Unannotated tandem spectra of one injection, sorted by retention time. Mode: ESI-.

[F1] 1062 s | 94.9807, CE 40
mass/charge|abundance
77.9697|100
81.7269|5

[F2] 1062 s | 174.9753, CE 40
mass/charge|abundance
78.9591|43
156.9462|100

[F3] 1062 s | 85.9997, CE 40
mass/charge|abundance
51.5991|14
52.1903|16
85.9995|100

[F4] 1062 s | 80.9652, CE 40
mass/charge|abundance
78.9590|48
80.9653|100

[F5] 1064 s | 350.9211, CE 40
mass/charge|abundance
78.9591|18
156.9462|76
174.9568|100

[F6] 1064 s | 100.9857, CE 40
mass/charge|abundance
56.9957|100
59.0139|32
60.9930|32

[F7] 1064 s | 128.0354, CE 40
mass/charge|abundance
110.7836|58
128.0357|100

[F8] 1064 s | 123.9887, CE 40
mass/charge|abundance
56.2891|94
78.9593|100
79.6942|84
80.8525|80
85.6815|92
89.3286|78
91.4159|92
93.8351|79
95.7064|80
104.2161|81
116.6124|90
118.3981|94
118.9884|94

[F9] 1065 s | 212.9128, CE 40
mass/charge|abundance
78.9591|100
182.8543|5
212.9130|23

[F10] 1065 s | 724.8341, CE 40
mass/charge|abundance
78.9590|21
156.9463|77
174.9567|100
197.9847|12
344.8580|13
350.9216|13
372.8966|38

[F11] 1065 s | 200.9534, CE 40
mass/charge|abundance
52.0514|5
78.9590|15
82.9147|5
94.9927|5
130.9256|7
156.9462|92
169.1580|6
200.9535|100

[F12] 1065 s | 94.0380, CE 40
mass/charge|abundance
66.0350|7
74.9056|4
76.9700|16
94.0379|100

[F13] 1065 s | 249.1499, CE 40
mass/charge|abundance
50.9147|8
78.9590|100
178.0518|17
179.8940|9
198.8015|8
214.9276|20
216.8515|46
217.8490|23
218.1187|13
221.7580|10
231.8745|80
232.8750|21
234.1135|12
244.8580|13
245.8558|11

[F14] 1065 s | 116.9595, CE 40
mass/charge|abundance
99.9258|100

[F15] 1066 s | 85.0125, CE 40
mass/charge|abundance
61.2864|100

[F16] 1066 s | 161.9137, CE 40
mass/charge|abundance
96.9931|3
115.9207|100
161.9134|19

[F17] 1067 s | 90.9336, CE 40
mass/charge|abundance
59.9672|7
74.9908|100
75.9622|2
90.9335|41

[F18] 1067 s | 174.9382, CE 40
mass/charge|abundance
78.9591|46
156.9462|100

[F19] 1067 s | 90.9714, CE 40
mass/charge|abundance
59.9671|8
74.9908|100
75.9621|2
90.9713|3

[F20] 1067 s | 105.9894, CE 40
mass/charge|abundance
50.1343|85
56.9648|99
57.2879|93
59.9964|100
76.6953|95
97.6920|85
97.8377|91

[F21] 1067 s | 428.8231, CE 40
mass/charge|abundance
78.9594|28
251.0573|19
292.8345|100
428.8224|66

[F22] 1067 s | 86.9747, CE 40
mass/charge|abundance
78.9591|100

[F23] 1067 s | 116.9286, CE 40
mass/charge|abundance
66.7344|6
95.5239|6
100.2134|7
100.9258|100

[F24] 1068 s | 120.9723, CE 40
mass/charge|abundance
80.9781|14
83.1044|14
93.0347|49
94.9932|100
120.9726|16

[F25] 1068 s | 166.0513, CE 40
mass/charge|abundance
68.9957|2
79.9574|60
80.9652|3
136.0532|2
150.0101|2
166.0543|100

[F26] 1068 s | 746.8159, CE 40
mass/charge|abundance
94.0295|14
102.0290|15
156.9462|98
174.9569|100
234.1931|15
268.1304|15
329.1541|13
394.8781|53
559.1303|15

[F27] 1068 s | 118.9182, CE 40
mass/charge|abundance
61.0561|8
101.9241|44
118.9183|100

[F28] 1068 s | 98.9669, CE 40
mass/charge|abundance
60.0581|80
63.5237|91
66.2008|100
66.5072|82
68.0743|78
74.1557|85
78.6939|85
84.8917|89

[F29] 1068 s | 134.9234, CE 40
mass/charge|abundance
124.8465|100

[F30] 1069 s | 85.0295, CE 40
mass/charge|abundance
85.0296|100

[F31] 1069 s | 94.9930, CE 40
mass/charge|abundance
76.9700|100
78.9590|18
94.9931|27

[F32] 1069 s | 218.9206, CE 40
mass/charge|abundance
78.9591|100
203.1449|6

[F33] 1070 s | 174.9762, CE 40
mass/charge|abundance
78.9590|46
156.9462|100

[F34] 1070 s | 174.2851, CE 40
mass/charge|abundance
78.9590|41
156.9461|100

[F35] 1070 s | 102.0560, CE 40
mass/charge|abundance
57.5971|98
102.0556|100

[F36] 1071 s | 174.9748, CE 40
mass/charge|abundance
78.9590|43
156.9461|100

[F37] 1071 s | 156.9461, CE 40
mass/charge|abundance
78.9590|100
156.9461|83

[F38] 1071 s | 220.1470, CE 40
mass/charge|abundance
148.0534|5
204.8719|1
205.1236|28
220.1478|100

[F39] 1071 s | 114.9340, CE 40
mass/charge|abundance
50.0569|5
97.9315|33
114.9340|100

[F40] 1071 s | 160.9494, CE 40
mass/charge|abundance
59.0136|39
60.9929|100
72.9697|67
85.0296|34
120.9720|31
131.0349|41

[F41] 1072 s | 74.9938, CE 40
mass/charge|abundance
59.9671|43
74.9943|100

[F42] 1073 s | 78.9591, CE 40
mass/charge|abundance
78.9189|1
78.9591|100

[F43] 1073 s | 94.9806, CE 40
mass/charge|abundance
54.3803|4
77.9695|100
78.0864|4

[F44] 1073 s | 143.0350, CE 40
mass/charge|abundance
56.1469|100

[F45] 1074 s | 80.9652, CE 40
mass/charge|abundance
63.0419|4
78.9592|37
80.9652|100

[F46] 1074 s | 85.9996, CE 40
mass/charge|abundance
52.2632|21
56.9802|19
59.5658|23
70.8128|20
74.1319|23
85.9994|100

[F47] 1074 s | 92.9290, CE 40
mass/charge|abundance
65.0395|57
73.0115|12
74.9906|35
76.9876|15
92.9290|100

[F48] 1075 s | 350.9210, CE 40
mass/charge|abundance
78.9590|22
156.9462|78
174.9567|100

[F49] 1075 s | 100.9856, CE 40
mass/charge|abundance
56.9954|100
60.9929|51
61.9411|30
71.0131|30

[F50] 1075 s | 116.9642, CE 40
mass/charge|abundance
99.9258|100

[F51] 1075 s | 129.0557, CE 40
mass/charge|abundance
52.7121|100
54.5459|84
54.6106|92
79.0502|100
113.4863|98
116.6107|90

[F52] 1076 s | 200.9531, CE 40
mass/charge|abundance
68.8845|4
78.9590|14
130.9252|5
156.9462|95
200.9532|100

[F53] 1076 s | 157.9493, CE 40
mass/charge|abundance
63.0590|4
78.9590|100
79.9632|6
157.9499|87

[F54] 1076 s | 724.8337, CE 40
mass/charge|abundance
70.0239|12
88.0152|14
156.9464|93
174.9568|100
226.1946|45
304.2633|30
351.2941|14
372.8976|51
450.0157|14
450.0877|14
478.1544|16
548.6317|14

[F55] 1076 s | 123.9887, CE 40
mass/charge|abundance
82.6564|93
93.4162|100
94.0298|93
113.5497|95

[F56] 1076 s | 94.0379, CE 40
mass/charge|abundance
66.0346|6
76.9698|14
80.0123|4
94.0378|100

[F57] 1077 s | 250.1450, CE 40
mass/charge|abundance
52.0617|3
78.9590|31
117.8749|3
178.0510|10
200.9464|3
216.8512|15
218.1184|6
231.8743|25
232.0718|4
232.8223|3
232.8724|8
250.1452|100

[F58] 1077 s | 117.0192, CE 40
mass/charge|abundance
99.9258|100

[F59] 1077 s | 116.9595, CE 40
mass/charge|abundance
99.9258|100

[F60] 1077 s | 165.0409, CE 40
mass/charge|abundance
62.0789|5
74.9907|13
121.0296|50
136.0536|7
137.9380|5
147.8926|7
149.0094|100
158.0727|5
165.0411|19

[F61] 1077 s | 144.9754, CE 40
mass/charge|abundance
59.5940|100
80.5194|94
90.8302|79
93.4823|94

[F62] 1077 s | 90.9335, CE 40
mass/charge|abundance
59.9670|7
74.9907|100
75.9623|2
90.9335|47

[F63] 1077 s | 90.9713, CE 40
mass/charge|abundance
59.9672|6
74.9908|100
75.9621|3
90.9714|3

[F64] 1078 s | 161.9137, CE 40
mass/charge|abundance
59.3213|4
65.2417|4
115.9207|100
146.7272|6
161.9137|20

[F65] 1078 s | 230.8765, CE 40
mass/charge|abundance
78.9591|100
196.8089|6
206.7804|6
212.9037|16
215.8538|29
230.8766|35

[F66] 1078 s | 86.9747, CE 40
mass/charge|abundance
78.9591|100

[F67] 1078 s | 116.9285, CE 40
mass/charge|abundance
56.4568|6
59.6018|6
67.6605|6
85.0419|5
94.9777|6
100.9259|100

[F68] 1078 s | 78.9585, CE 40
mass/charge|abundance
78.9189|1
78.9591|100

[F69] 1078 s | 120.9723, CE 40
mass/charge|abundance
93.0347|59
94.9932|100
120.9723|40

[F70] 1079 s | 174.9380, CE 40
mass/charge|abundance
78.9591|44
156.9462|100

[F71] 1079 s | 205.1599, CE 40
mass/charge|abundance
78.9590|7
101.8965|5
125.9291|6
155.0959|5
191.7793|5
195.8642|5
205.1602|100

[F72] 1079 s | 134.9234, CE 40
mass/charge|abundance
90.9335|100
103.8981|41
103.9066|39

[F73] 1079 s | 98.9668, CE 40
mass/charge|abundance
55.8568|94
68.7315|99
78.7201|94
81.4531|100

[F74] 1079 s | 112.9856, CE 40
mass/charge|abundance
67.7821|27
68.9957|100
70.3793|26
81.7584|27
82.8498|28
85.9354|28

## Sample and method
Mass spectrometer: Thermo Q Exactive HF-X Orbitrap
Run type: pooled QC
Method: negative ion data-dependent MS/MS
Run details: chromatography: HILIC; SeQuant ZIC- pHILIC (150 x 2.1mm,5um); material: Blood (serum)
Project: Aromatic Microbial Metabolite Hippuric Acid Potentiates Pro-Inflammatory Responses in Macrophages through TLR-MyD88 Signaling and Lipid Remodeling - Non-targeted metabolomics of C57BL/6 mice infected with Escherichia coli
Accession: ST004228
